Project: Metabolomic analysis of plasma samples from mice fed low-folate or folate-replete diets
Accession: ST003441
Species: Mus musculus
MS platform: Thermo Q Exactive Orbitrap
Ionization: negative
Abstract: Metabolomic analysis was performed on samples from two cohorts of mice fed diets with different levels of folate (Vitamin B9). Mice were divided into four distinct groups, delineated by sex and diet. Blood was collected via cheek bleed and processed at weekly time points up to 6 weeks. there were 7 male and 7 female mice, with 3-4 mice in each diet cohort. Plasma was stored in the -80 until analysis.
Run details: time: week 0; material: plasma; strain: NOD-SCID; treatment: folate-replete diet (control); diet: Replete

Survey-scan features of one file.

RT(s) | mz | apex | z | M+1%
464 | 208.994 | 1.8e5 | - | -
464 | 604.239 | 7.8e4 | - | -
464 | 172.071 | 7.0e4 | - | -
464 | 586.181 | 6.7e4 | - | -
464 | 401.158 | 6.2e4 | - | -
464 | 285.975 | 5.7e4 | - | -
464 | 805.269 | 4.8e4 | - | -
464 | 431.107 | 4.8e4 | - | -
464 | 306.077 | 4.4e4 | - | -
465 | 212.076 | 3.4e5 | - | -
465 | 119.035 | 2.0e5 | - | -
465 | 286.971 | 1.9e5 | - | -
465 | 966.800 | 1.7e5 | - | -
465 | 869.819 | 1.7e5 | - | -
465 | 869.619 | 1.4e5 | - | -
465 | 292.892 | 1.2e5 | - | -
465 | 218.023 | 1.2e5 | - | -
465 | 304.982 | 7.0e4 | - | -
465 | 157.087 | 6.0e4 | - | -
465 | 207.997 | 5.6e4 | - | -
465 | 302.056 | 5.2e4 | - | -
465 | 210.932 | 4.1e4 | - | -
466 | 155.002 | 1.1e5 | - | -
466 | 342.044 | 9.6e4 | - | -
466 | 252.069 | 7.9e4 | - | -
466 | 284.126 | 7.7e4 | - | -
466 | 228.050 | 4.7e4 | - | -
467 | 302.137 | 3.5e5 | 1 | 14
467 | 966.467 | 2.1e5 | - | -
467 | 966.356 | 1.7e5 | - | -
467 | 364.949 | 4.2e4 | - | -
469 | 212.024 | 4.2e5 | - | -
469 | 217.109 | 1.2e5 | - | -
469 | 88.041 | 7.4e4 | - | -
469 | 215.093 | 7.2e4 | - | -
469 | 177.041 | 6.2e4 | - | -
469 | 267.109 | 5.4e4 | - | -
469 | 178.055 | 4.2e4 | - | -
470 | 324.073 | 2.2e5 | 1 | 22
470 | 967.133 | 7.1e4 | - | -
472 | 341.173 | 2.0e5 | 1 | 17
472 | 351.200 | 8.8e4 | - | -
472 | 304.081 | 6.0e4 | - | -
472 | 363.155 | 5.7e4 | - | -
473 | 870.220 | 5.8e4 | - | -
473 | 246.099 | 4.8e4 | - | -
473 | 968.580 | 4.5e4 | - | -
475 | 333.044 | 5.6e4 | - | -
475 | 968.357 | 4.6e4 | - | -
475 | 326.063 | 4.1e4 | - | -
476 | 222.099 | 3.9e5 | 1 | 12
476 | 216.088 | 1.2e5 | - | -
476 | 145.062 | 7.4e4 | - | -
476 | 327.160 | 7.3e4 | - | -
476 | 149.010 | 5.4e4 | - | -
476 | 246.982 | 5.1e4 | - | -
476 | 227.794 | 4.9e4 | - | -
476 | 181.060 | 4.1e4 | - | -
477 | 193.072 | 4.3e5 | 1 | 8
477 | 73.030 | 1.3e5 | - | -
477 | 146.083 | 8.9e4 | - | -
477 | 141.017 | 8.6e4 | - | -
477 | 290.069 | 8.1e4 | - | -
477 | 225.039 | 7.5e4 | - | -
477 | 160.098 | 7.0e4 | - | -
477 | 116.036 | 6.4e4 | - | -
477 | 83.014 | 5.5e4 | - | -
478 | 329.147 | 8.7e4 | - | -
478 | 262.130 | 6.1e4 | - | -
478 | 158.119 | 5.7e4 | - | -
478 | 283.069 | 4.7e4 | - | -
478 | 245.044 | 4.2e4 | - | -
479 | 216.100 | 4.3e4 | - | -
482 | 167.014 | 1.3e5 | - | -
482 | 213.077 | 5.3e4 | - | -
482 | 259.076 | 4.4e4 | - | -
483 | 132.868 | 3.9e5 | - | -
483 | 154.063 | 6.9e4 | - | -
483 | 114.020 | 6.5e4 | - | -
483 | 224.057 | 5.7e4 | - | -
484 | 80.965 | 3.0e5 | - | -
484 | 299.069 | 8.1e4 | - | -
484 | 242.115 | 7.7e4 | - | -
485 | 171.042 | 6.2e4 | - | -
486 | 313.068 | 2.3e5 | 1 | 14
486 | 361.008 | 1.3e5 | - | -
486 | 209.067 | 8.3e4 | - | -
486 | 254.016 | 6.2e4 | - | -
486 | 273.029 | 4.1e4 | - | -
486 | 353.158 | 4.0e4 | - | -
488 | 251.078 | 5.1e5 | 1 | 9
488 | 347.059 | 3.6e5 | 1 | 12
488 | 139.007 | 3.1e5 | - | -
488 | 177.077 | 2.0e5 | - | -
488 | 369.176 | 1.3e5 | - | -
488 | 131.083 | 1.2e5 | - | -
488 | 425.036 | 7.8e4 | - | -
488 | 174.091 | 4.9e4 | - | -
488 | 362.138 | 4.8e4 | - | -
488 | 347.110 | 4.7e4 | - | -
488 | 320.896 | 4.4e4 | - | -
488 | 301.040 | 4.1e4 | - | -
489 | 195.076 | 4.9e5 | 1 | 9
489 | 201.125 | 2.0e5 | 1 | 12
489 | 235.068 | 9.2e4 | - | -
489 | 215.057 | 7.6e4 | - | -
489 | 137.987 | 7.5e4 | - | -
489 | 342.121 | 6.3e4 | - | -
489 | 211.050 | 3.9e4 | - | -
490 | 132.031 | 4.2e5 | - | -
490 | 102.056 | 9.4e4 | - | -
490 | 220.083 | 9.3e4 | - | -
490 | 384.182 | 7.7e4 | - | -
490 | 276.055 | 5.8e4 | - | -
491 | 194.940 | 9.0e4 | - | -
491 | 90.971 | 7.0e4 | - | -
491 | 140.978 | 4.6e4 | - | -
492 | 162.961 | 8.0e4 | - | -
492 | 360.122 | 5.8e4 | - | -
492 | 204.914 | 5.4e4 | - | -
494 | 338.005 | 2.1e5 | - | -
494 | 236.078 | 1.4e5 | - | -
494 | 204.031 | 7.3e4 | - | -
494 | 171.078 | 5.8e4 | - | -
494 | 239.104 | 5.8e4 | - | -
494 | 308.996 | 4.5e4 | - | -
494 | 290.089 | 4.3e4 | - | -
495 | 144.031 | 1.8e5 | - | -
495 | 386.973 | 6.2e4 | - | -
495 | 228.932 | 5.8e4 | - | -
495 | 134.973 | 5.0e4 | - | -
495 | 166.035 | 4.9e4 | - | -
495 | 266.918 | 4.1e4 | - | -
495 | 351.067 | 4.0e4 | - | -
496 | 287.053 | 4.0e5 | 1 | 11
496 | 186.021 | 8.2e4 | - | -
496 | 358.881 | 7.4e4 | - | -
496 | 327.058 | 7.2e4 | - | -
496 | 229.072 | 6.4e4 | - | -
496 | 264.920 | 5.8e4 | - | -
496 | 433.115 | 4.3e4 | - | -
496 | 261.150 | 4.2e4 | - | -
497 | 111.020 | 1.7e5 | - | -
497 | 202.073 | 6.9e4 | - | -
497 | 166.964 | 6.3e4 | - | -
497 | 255.954 | 6.0e4 | - | -
498 | 341.148 | 9.2e4 | - | -
498 | 262.014 | 7.2e4 | - | -
498 | 188.940 | 6.5e4 | - | -
498 | 217.109 | 4.0e4 | - | -
499 | 167.028 | 1.6e5 | - | -
499 | 338.052 | 1.3e5 | - | -
499 | 167.080 | 7.4e4 | - | -
499 | 167.009 | 6.7e4 | - | -
499 | 214.073 | 6.0e4 | - | -
499 | 740.017 | 6.0e4 | - | -
499 | 359.099 | 5.6e4 | - | -
499 | 525.035 | 5.5e4 | - | -
501 | 245.115 | 4.1e5 | 1 | 13
501 | 195.051 | 3.2e5 | - | -
501 | 888.022 | 1.7e5 | - | -
501 | 173.082 | 1.2e5 | - | -
501 | 346.163 | 1.1e5 | - | -
501 | 247.784 | 9.3e4 | - | -
501 | 807.292 | 9.2e4 | - | -
501 | 251.781 | 9.1e4 | - | -
501 | 158.083 | 5.9e4 | - | -
501 | 287.125 | 5.9e4 | - | -
501 | 152.996 | 5.7e4 | - | -
501 | 444.961 | 4.5e4 | - | -
501 | 869.716 | 4.4e4 | - | -
501 | 413.144 | 3.9e4 | - | -
502 | 166.014 | 3.9e5 | - | -
502 | 182.032 | 2.1e5 | - | -
502 | 124.015 | 1.6e5 | - | -
502 | 249.782 | 1.5e5 | - | -
502 | 253.093 | 1.3e5 | - | -
502 | 359.049 | 1.2e5 | - | -
502 | 379.014 | 7.6e4 | - | -
502 | 256.785 | 6.7e4 | - | -
502 | 165.006 | 5.6e4 | - | -
502 | 204.977 | 5.5e4 | - | -
502 | 987.137 | 5.3e4 | - | -
502 | 379.030 | 5.0e4 | - | -
502 | 133.087 | 5.0e4 | - | -
502 | 183.016 | 4.7e4 | - | -
502 | 806.926 | 4.5e4 | - | -
502 | 158.852 | 4.3e4 | - | -
503 | 168.019 | 5.1e5 | 1 | 6
503 | 171.848 | 2.6e5 | - | -
503 | 258.783 | 1.3e5 | - | -
503 | 378.110 | 1.0e5 | - | -
503 | 227.116 | 9.8e4 | - | -
503 | 986.804 | 8.5e4 | - | -
503 | 103.004 | 8.3e4 | - | -
503 | 133.015 | 7.6e4 | - | -
503 | 363.023 | 7.0e4 | - | -
503 | 311.698 | 6.0e4 | - | -
503 | 160.850 | 5.5e4 | - | -
503 | 260.781 | 5.5e4 | - | -
